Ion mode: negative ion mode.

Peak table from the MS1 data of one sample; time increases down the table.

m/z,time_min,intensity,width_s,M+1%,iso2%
218.820,8.15,2.0e1,19,-,-
603.620,8.15,1.1e1,8,-,-
303.775,8.16,3.5e1,24,-,-
562.708,8.16,1.9e1,7,-,-
240.862,8.18,3.4e1,13,-,-
222.825,8.18,2.7e1,15,-,-
488.771,8.18,1.5e1,7,-,-
342.842,8.20,2.7e1,10,-,-
312.765,8.20,1.5e1,6,-,-
192.882,8.20,1.2e1,14,-,-
496.713,8.21,2.2e1,8,-,-
261.810,8.21,2.0e1,9,-,-
219.821,8.21,1.6e1,16,-,-
482.675,8.23,1.7e1,7,-,-
420.770,8.23,1.4e1,9,-,-
385.785,8.23,9.1e0,14,-,-
309.781,8.25,1.8e1,6,-,-
136.886,8.25,1.3e1,4,-,-
340.851,8.26,2.9e1,42,-,-
220.821,8.26,2.7e1,21,-,-
214.821,8.26,1.5e1,15,-,-
104.927,8.26,1.0e1,29,-,-
256.818,8.28,2.2e1,11,-,-
474.690,8.28,9.0e0,10,-,-
363.712,8.30,2.0e1,7,-,-
401.799,8.30,2.0e1,5,-,-
100.929,8.30,1.9e1,21,-,-
459.775,8.30,1.2e1,9,-,-
536.651,8.30,8.4e0,9,-,-
375.699,8.30,7.1e0,14,-,-
322.741,8.32,2.5e1,8,-,-
366.727,8.32,2.4e1,19,-,-
234.865,8.32,1.7e1,15,-,-
562.692,8.32,1.3e1,6,-,-
235.816,8.32,1.1e1,7,-,-
400.685,8.32,1.1e1,5,-,-
310.770,8.33,3.3e1,9,-,-
258.820,8.33,2.1e1,6,-,-
457.780,8.33,1.9e1,11,-,-
202.890,8.35,2.5e1,4,-,-
220.825,8.37,2.8e1,11,-,-
102.932,8.37,2.5e1,22,-,-
296.780,8.37,2.3e1,7,-,-
422.772,8.37,1.2e1,7,-,-
309.780,8.38,1.8e1,10,-,-
319.748,8.38,1.2e1,8,-,-
528.681,8.38,1.0e1,5,-,-
187.886,8.40,1.8e1,15,-,-
102.963,8.40,1.1e1,20,-,-
390.802,8.42,2.4e1,11,-,-
174.862,8.42,2.1e1,8,-,-
319.755,8.42,1.8e1,8,-,-
178.881,8.42,7.1e0,9,-,-
189.880,8.43,1.7e1,10,-,-
488.771,8.45,1.9e1,7,-,-
367.708,8.45,1.6e1,8,-,-
260.815,8.47,2.6e1,30,-,-
256.822,8.49,2.1e1,10,-,-
101.964,8.49,1.6e1,49,-,-
324.743,8.49,1.5e1,5,-,-
379.693,8.49,1.0e1,8,-,-
293.767,8.49,8.1e0,9,-,-
531.709,8.50,2.0e1,7,-,-
184.884,8.50,1.9e1,15,-,-
237.865,8.50,1.9e1,14,-,-
219.824,8.50,1.8e1,6,-,-
248.857,8.50,1.5e1,6,-,-
342.849,8.52,1.5e1,5,-,-
596.575,8.52,1.5e1,12,-,-
649.618,8.52,1.0e1,6,-,-
246.848,8.54,2.5e1,11,-,-
200.885,8.54,2.4e1,7,-,-
190.881,8.55,3.1e1,22,-,-
310.774,8.55,2.8e1,9,-,-
248.934,8.55,1.8e1,22,-,-
632.584,8.55,1.4e1,10,-,-
240.857,8.57,3.0e1,26,-,-
218.822,8.57,2.8e1,11,-,-
401.794,8.57,1.9e1,13,-,-
242.862,8.57,1.9e1,10,-,-
673.550,8.57,1.5e1,6,-,-
262.815,8.59,2.5e1,17,-,-
303.774,8.60,3.1e1,7,-,-
187.882,8.60,1.7e1,13,-,-
222.817,8.60,1.4e1,5,-,-
297.800,8.60,1.4e1,14,-,-
142.890,8.62,2.0e1,13,-,-
390.788,8.62,2.0e1,16,-,-
238.859,8.62,1.8e1,11,-,-
496.708,8.62,1.7e1,6,-,-
188.886,8.62,1.4e1,9,-,-
436.668,8.62,9.1e0,9,-,-
202.886,8.64,2.2e1,8,-,-
238.864,8.64,2.1e1,17,-,-
259.814,8.64,1.8e1,13,-,-
258.816,8.64,1.4e1,9,-,-
245.807,8.64,1.0e1,10,-,-
312.778,8.66,1.7e1,13,-,-
220.826,8.67,2.5e1,6,-,-
264.813,8.67,1.7e1,17,-,-
